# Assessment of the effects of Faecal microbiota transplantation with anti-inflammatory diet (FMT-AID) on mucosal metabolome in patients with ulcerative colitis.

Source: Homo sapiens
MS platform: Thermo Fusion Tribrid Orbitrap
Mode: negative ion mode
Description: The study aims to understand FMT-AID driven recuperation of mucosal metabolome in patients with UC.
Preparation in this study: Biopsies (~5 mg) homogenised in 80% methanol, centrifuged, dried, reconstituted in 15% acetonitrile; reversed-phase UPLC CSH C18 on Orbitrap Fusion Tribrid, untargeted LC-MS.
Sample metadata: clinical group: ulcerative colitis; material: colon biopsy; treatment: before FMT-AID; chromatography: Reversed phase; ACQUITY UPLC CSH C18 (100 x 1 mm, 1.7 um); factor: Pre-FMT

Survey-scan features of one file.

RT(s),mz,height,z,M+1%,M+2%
708,537.3262,1.0e4,-,-,-
708,156.0665,8.0e3,-,-,-
708,159.9792,7.7e3,-,-,-
710,429.1951,1.1e5,1,19,-
710,552.3674,4.9e4,1,29,-
710,450.2992,3.7e4,-,-,-
710,407.1875,3.0e4,-,-,-
710,393.2407,1.8e4,-,-,-
710,397.2267,1.6e4,-,-,-
710,174.9605,1.6e4,-,-,-
710,174.9601,1.5e4,-,-,-
710,84.9905,1.3e4,-,-,-
710,112.9715,1.2e4,-,-,-
710,254.6230,1.0e4,-,-,-
710,295.1375,9.3e3,-,-,-
712,259.0283,8.3e4,1,12,-
712,393.1719,6.0e4,1,22,-
712,148.9187,5.0e4,-,-,-
712,102.9333,3.3e4,-,-,-
712,160.9767,2.7e4,-,-,-
712,100.9258,2.0e4,-,-,-
712,130.9280,1.8e4,-,-,-
712,434.8721,1.7e4,-,-,-
712,455.1425,1.5e4,-,-,-
712,325.1482,1.4e4,-,-,-
712,246.9365,1.4e4,-,-,-
714,194.9243,8.3e4,-,-,-
714,322.8869,6.7e4,-,-,-
714,464.3147,4.0e4,1,38,-
714,302.6337,3.3e4,-,-,-
714,365.1405,2.7e4,-,-,-
714,324.8825,2.6e4,-,-,-
714,419.2398,2.5e4,-,-,-
714,441.1267,1.6e4,-,-,-
714,174.9813,1.4e4,-,-,-
714,156.9964,1.3e4,-,-,-
714,308.9073,1.1e4,-,-,-
715,98.9390,1.1e5,-,-,-
715,379.1562,5.6e4,1,22,-
715,130.9601,1.9e4,-,-,-
715,333.1355,1.7e4,-,-,-
715,104.9288,1.4e4,-,-,-
715,134.9217,1.4e4,-,-,-
715,392.8699,1.4e4,-,-,-
715,68.9955,1.3e4,-,-,-
715,257.9191,1.3e4,-,-,-
715,196.9219,1.3e4,-,-,-
715,474.1924,1.0e4,-,-,-
715,469.1580,8.9e3,-,-,-
717,146.9232,1.1e5,-,-,-
717,102.9318,7.8e4,-,-,-
717,243.9470,2.6e4,-,-,-
717,226.9661,2.6e4,-,-,-
717,194.9058,2.4e4,-,-,-
717,330.8777,2.0e4,-,-,-
717,288.9366,1.5e4,-,-,-
717,197.0092,1.5e4,-,-,-
717,229.0541,1.3e4,-,-,-
717,117.9361,1.2e4,-,-,-
717,218.9724,1.2e4,-,-,-
717,447.1437,9.0e3,-,-,-
719,198.9227,1.0e5,-,-,-
719,154.9327,8.3e4,-,-,-
719,178.8650,8.3e4,-,-,-
719,136.8720,7.8e4,-,-,-
719,440.8890,7.5e4,-,-,-
719,200.9195,6.6e4,1,18,63
719,134.8751,6.5e4,-,-,-
719,266.9102,6.1e4,-,-,-
719,188.8938,5.8e4,-,-,-
719,133.9234,5.7e4,-,-,-
719,156.9296,5.1e4,-,-,-
719,190.8908,4.7e4,-,-,-
719,328.8808,3.7e4,-,-,-
719,390.8744,3.6e4,-,-,-
719,144.9039,3.5e4,-,-,-
719,110.9428,3.5e4,-,-,-
719,158.9284,3.3e4,-,-,-
719,268.9071,3.3e4,-,-,-
719,182.8589,3.2e4,-,-,-
719,334.8977,3.1e4,-,-,-
719,146.9008,3.1e4,-,-,-
719,270.9059,2.9e4,-,-,-
719,262.9119,2.6e4,-,-,-
719,258.8784,2.4e4,-,-,-
719,369.1744,2.3e4,-,-,-
719,138.8708,2.3e4,-,-,-
719,402.8852,2.2e4,-,-,-
719,112.9398,2.1e4,-,-,-
719,192.8898,2.1e4,-,-,-
719,396.8684,2.1e4,-,-,-
719,328.8896,2.0e4,-,-,-
719,115.9230,1.9e4,-,-,-
719,100.9223,1.9e4,-,-,-
719,184.8579,1.8e4,-,-,-
719,502.8595,1.6e4,-,-,-
719,311.9345,1.6e4,-,-,-
719,159.9468,1.6e4,-,-,-
719,182.9000,1.5e4,-,-,-
719,91.0060,1.5e4,-,-,-
719,303.1355,1.4e4,-,-,-
719,606.2747,1.3e4,-,-,-
719,332.8767,1.3e4,-,-,-
719,324.8689,1.2e4,-,-,-
719,115.9569,9.6e3,-,-,-
719,404.8821,9.3e3,-,-,-
719,456.8621,8.5e3,-,-,-
721,180.8620,1.1e5,-,-,-
721,117.9189,6.7e4,-,-,-
721,260.9164,6.6e4,-,-,-
721,154.9741,5.9e4,-,-,-
721,166.9941,3.4e4,-,-,-
721,256.8814,3.2e4,-,-,-
721,174.8290,2.9e4,-,-,-
721,458.8617,2.8e4,-,-,-
721,138.8691,2.6e4,-,-,-
721,182.8608,2.4e4,-,-,-
721,100.9447,1.7e4,-,-,-
721,130.9607,1.6e4,-,-,-
721,174.8273,1.6e4,-,-,-
721,140.8678,1.5e4,-,-,-
721,326.8659,9.9e3,-,-,-
721,254.0725,9.9e3,-,-,-
721,213.9638,9.7e3,-,-,-
721,638.8346,9.3e3,-,-,-
721,208.9216,9.3e3,-,-,-
721,278.8751,8.8e3,-,-,-
721,460.8575,8.8e3,-,-,-
722,168.8362,9.0e4,-,-,-
722,172.8302,7.1e4,-,-,-
722,328.9039,4.3e4,-,-,-
722,172.8319,3.0e4,-,-,-
722,117.9248,2.2e4,-,-,-
722,136.8944,1.8e4,-,-,-
722,115.9066,1.6e4,-,-,-
722,330.8993,1.6e4,-,-,-
722,266.9192,1.2e4,-,-,-
722,482.8775,1.0e4,-,-,-
722,398.8868,9.3e3,-,-,-
722,114.0559,8.8e3,-,-,-
724,244.9716,5.9e4,-,-,-
724,508.8765,4.7e4,-,-,-
724,260.9023,4.2e4,-,-,-
724,506.1965,2.7e4,-,-,-
724,396.8912,2.3e4,-,-,-
724,414.8898,1.2e4,-,-,-
724,526.8489,1.2e4,-,-,-
724,174.9525,1.2e4,-,-,-
724,318.8752,1.0e4,-,-,-
724,464.8785,9.9e3,-,-,-
724,316.1351,9.2e3,-,-,-
724,550.8649,7.4e3,-,-,-
726,446.9060,5.9e4,-,-,-
726,198.9316,5.2e4,-,-,-
726,270.9709,3.6e4,-,-,-
726,514.8935,3.0e4,-,-,-
726,294.9538,2.4e4,-,-,-
726,266.0180,2.3e4,-,-,-
726,224.0619,1.8e4,-,-,-
726,570.8472,1.7e4,-,-,-
726,115.9234,1.7e4,-,-,-
726,115.9072,1.7e4,-,-,-
726,323.1248,1.5e4,-,-,-
726,115.9185,1.4e4,-,-,-
726,236.0256,1.4e4,-,-,-
726,216.9767,1.4e4,-,-,-
726,176.8260,1.3e4,-,-,-
726,116.9145,1.2e4,-,-,-
726,245.5649,1.1e4,-,-,-
726,498.8478,1.0e4,-,-,-
728,230.9559,9.3e4,-,-,-
728,202.9970,8.1e4,-,-,-
728,267.0440,7.1e4,2,27,-
728,246.0751,5.6e4,2,20,-
728,266.0362,5.0e4,2,30,-
728,145.9235,3.8e4,-,-,-
728,185.0383,3.7e4,-,-,-
728,306.9193,3.4e4,-,-,-
728,242.9759,3.2e4,-,-,-
728,315.1274,2.9e4,-,-,-
728,130.9289,2.8e4,-,-,-
728,204.9567,2.2e4,-,-,-
728,238.0776,1.8e4,-,-,-
728,102.9377,1.7e4,-,-,-
728,130.9412,1.4e4,-,-,-
728,362.8729,1.2e4,-,-,-
728,247.0647,1.2e4,-,-,-
728,420.9069,1.2e4,-,-,-
728,244.9478,1.1e4,-,-,-
728,233.0671,1.0e4,-,-,-
728,249.9639,8.8e3,-,-,-
728,256.9917,8.7e3,-,-,-
728,172.9914,8.0e3,-,-,-
730,152.9784,8.1e4,-,-,-
730,192.9934,5.4e4,-,-,-
730,231.0516,4.7e4,2,24,-
730,238.9318,3.7e4,-,-,-
730,576.8641,2.4e4,-,-,-
730,287.6119,2.0e4,-,-,-
730,582.8812,1.6e4,-,-,-
730,240.0751,1.4e4,-,-,-
730,259.0102,1.2e4,-,-,-
730,396.8770,1.1e4,-,-,-
730,252.0387,1.1e4,-,-,-
730,296.6172,9.7e3,-,-,-
730,162.9339,7.7e3,-,-,-
731,384.9356,3.8e4,-,-,-
731,234.9119,2.2e4,-,-,-
731,320.9533,1.9e4,-,-,-
731,248.0726,1.9e4,-,-,-
731,436.8772,1.6e4,-,-,-
731,327.9213,1.5e4,-,-,-
731,251.0308,1.5e4,-,-,-
731,112.9988,1.5e4,-,-,-
731,266.0532,1.2e4,-,-,-
731,644.8515,1.1e4,-,-,-
731,504.8648,1.1e4,-,-,-
731,262.0700,1.1e4,-,-,-
731,314.0553,1.1e4,-,-,-
731,112.9724,1.0e4,-,-,-
731,334.9067,9.3e3,-,-,-
733,280.9380,1.9e4,-,-,-
733,258.0205,1.8e4,-,-,-
733,294.8853,1.7e4,-,-,-
733,452.9230,1.6e4,-,-,-
733,203.4988,1.4e4,-,-,-
733,164.9984,1.2e4,-,-,-
733,246.0625,1.1e4,-,-,-
733,174.9614,1.0e4,-,-,-
733,282.0290,8.9e3,-,-,-
733,386.8624,8.7e3,-,-,-
733,164.0716,8.6e3,-,-,-
735,140.9859,1.0e5,-,-,-
735,232.9148,5.8e4,-,-,-
735,233.0573,2.2e4,-,-,-
735,254.0544,1.9e4,-,-,-
735,284.8778,1.9e4,-,-,-
735,202.9610,1.5e4,-,-,-
735,126.9791,1.0e4,-,-,-
735,184.9503,9.5e3,-,-,-
735,566.8355,8.0e3,-,-,-
737,300.9023,4.1e4,-,-,-
737,185.9112,2.3e4,-,-,-
737,207.9676,2.2e4,-,-,-
737,306.9377,1.9e4,-,-,-
737,253.9188,1.5e4,-,-,-
737,240.9289,1.5e4,-,-,-
737,430.8602,1.2e4,-,-,-
737,201.9061,1.0e4,-,-,-
737,308.9164,9.2e3,-,-,-
738,215.9218,9.2e4,-,-,-
738,104.9537,5.9e4,-,-,-
738,228.9603,3.9e4,-,-,-
738,368.8898,3.2e4,-,-,-
738,150.9828,2.6e4,-,-,-
738,370.8868,1.2e4,-,-,-
738,216.9220,1.0e4,-,-,-
738,178.9632,9.2e3,-,-,-
738,272.8990,6.7e3,-,-,-
740,119.9468,7.4e4,-,-,-
740,188.9028,1.4e4,-,-,-
740,374.9066,1.4e4,-,-,-
740,339.8779,1.2e4,-,-,-
740,299.9193,1.1e4,-,-,-
740,296.8904,9.7e3,-,-,-
740,100.9353,8.9e3,-,-,-
740,187.9418,8.9e3,-,-,-
740,195.9533,8.9e3,-,-,-
740,197.0222,8.7e3,-,-,-
740,235.8582,8.5e3,-,-,-
740,357.9220,6.8e3,-,-,-
742,302.8994,1.4e4,-,-,-
742,229.0120,1.2e4,-,-,-
742,176.8841,6.3e3,-,-,-
744,289.9341,1.7e4,-,-,-
744,279.8667,1.4e4,-,-,-
744,299.9244,1.0e4,-,-,-
744,289.8955,7.9e3,-,-,-
744,249.1497,7.5e3,-,-,-
744,94.9806,7.2e3,-,-,-
746,121.9439,2.5e4,-,-,-
746,94.9249,1.7e4,-,-,-
746,136.8629,1.6e4,-,-,-
746,131.9514,1.0e4,-,-,-
746,442.8941,1.0e4,-,-,-
746,261.9395,9.3e3,-,-,-
747,203.8863,1.7e4,-,-,-
747,136.9644,1.6e4,-,-,-
747,358.8610,7.9e3,-,-,-
747,346.0561,7.5e3,-,-,-
749,166.9243,5.8e4,-,-,-
749,193.9519,2.2e4,-,-,-
749,207.0147,1.6e4,-,-,-
749,221.0104,1.6e4,-,-,-
749,257.0070,1.4e4,-,-,-
749,329.8493,9.9e3,-,-,-
749,349.9068,9.1e3,-,-,-
749,116.9263,8.9e3,-,-,-
749,115.9228,8.3e3,-,-,-
749,290.8736,8.3e3,-,-,-
749,182.0458,6.3e3,-,-,-
749,256.8465,5.8e3,-,-,-
751,213.9151,1.8e4,-,-,-
751,271.9294,1.5e4,-,-,-
751,324.5294,1.4e4,-,-,-
751,226.9963,1.3e4,-,-,-
751,351.9051,1.1e4,-,-,-
751,140.0117,7.4e3,-,-,-
751,331.8462,7.0e3,-,-,-
751,784.1503,6.7e3,-,-,-
753,211.9180,5.7e4,-,-,-
753,92.9278,2.5e4,-,-,-
753,233.8611,1.2e4,-,-,-
753,112.9882,1.1e4,-,-,-
753,222.9475,1.0e4,-,-,-
753,316.5319,9.6e3,-,-,-
753,166.9750,8.6e3,-,-,-
753,375.8445,6.5e3,-,-,-
754,177.9569,3.3e4,-,-,-
754,165.8943,1.8e4,-,-,-
754,269.8380,9.0e3,-,-,-
754,136.9323,8.6e3,-,-,-
754,171.8317,7.3e3,-,-,-
756,134.8945,1.1e5,-,-,-
756,138.9800,2.2e4,-,-,-
756,547.9576,1.9e4,-,-,-
756,136.8629,1.8e4,-,-,-
756,135.8947,1.3e4,-,-,-
756,281.8636,1.2e4,-,-,-
756,213.8799,1.1e4,-,-,-
756,222.8859,7.8e3,-,-,-
756,174.9263,7.8e3,-,-,-
756,157.8629,7.5e3,-,-,-
758,134.8659,2.8e4,-,-,-
758,438.5666,2.0e4,-,-,-
758,94.9805,6.1e3,-,-,-
760,219.8454,5.9e4,-,-,-
760,91.0132,3.8e4,-,-,-
760,136.8916,3.4e4,-,-,-
760,315.8334,3.3e4,-,-,-
760,169.8335,3.1e4,-,-,-
760,201.8892,2.4e4,-,-,-
760,187.8738,1.3e4,-,-,-
760,164.8361,1.0e4,-,-,-
760,126.8809,9.8e3,-,-,-
760,136.0403,8.6e3,-,-,-
760,167.9280,6.3e3,-,-,-
762,255.8222,6.0e4,-,-,-
762,267.8481,5.3e4,-,-,-
762,134.8647,4.1e4,-,-,-
762,219.9516,2.7e4,-,-,-
762,171.8319,1.3e4,-,-,-
762,336.8560,8.7e3,-,-,-
762,223.8396,8.2e3,-,-,-
763,205.8397,5.2e4,-,-,-
763,207.8368,4.6e4,-,-,-
763,119.9074,3.0e4,-,-,-
763,174.8871,2.1e4,-,-,-
763,136.8630,2.0e4,-,-,-
763,259.8163,2.0e4,-,-,-
763,125.8730,2.0e4,-,-,-
763,458.0778,1.7e4,-,-,-
763,154.8984,1.3e4,-,-,-
763,325.5372,1.2e4,-,-,-
763,462.0671,8.6e3,-,-,-
763,136.9097,8.3e3,-,-,-
763,195.8109,7.7e3,-,-,-
765,132.8677,7.4e4,-,-,-
765,167.8366,3.8e4,-,-,-
765,317.8305,2.1e4,-,-,-
765,127.8701,1.3e4,-,-,-
767,221.8425,4.1e4,-,-,-
767,160.8419,3.0e4,-,-,-
767,82.9717,2.8e4,-,-,-
767,209.8338,1.5e4,-,-,-
767,189.8707,9.6e3,-,-,-
767,271.8350,8.8e3,-,-,-
767,223.9511,6.8e3,-,-,-
769,265.8511,7.2e4,-,-,-
769,257.8193,5.6e4,-,-,-
769,162.8390,3.1e4,-,-,-
769,466.0752,8.0e3,-,-,-
769,536.8232,7.1e3,-,-,-
770,215.8685,6.4e4,-,-,-
770,91.0132,4.3e4,-,-,-
770,135.9019,2.2e4,-,-,-
770,170.8708,1.6e4,-,-,-
770,628.0705,1.0e4,-,-,-
770,439.0682,6.2e3,-,-,-
770,152.9254,5.7e3,-,-,-
772,90.9943,4.3e4,-,-,-
772,153.8685,1.5e4,-,-,-
772,155.8655,1.0e4,-,-,-
772,221.0820,6.8e3,-,-,-
774,112.9990,2.2e4,-,-,-
774,121.9045,1.0e4,-,-,-
774,393.8498,1.0e4,-,-,-
774,269.8451,9.9e3,-,-,-
774,146.9829,8.2e3,-,-,-
774,361.8724,7.7e3,-,-,-
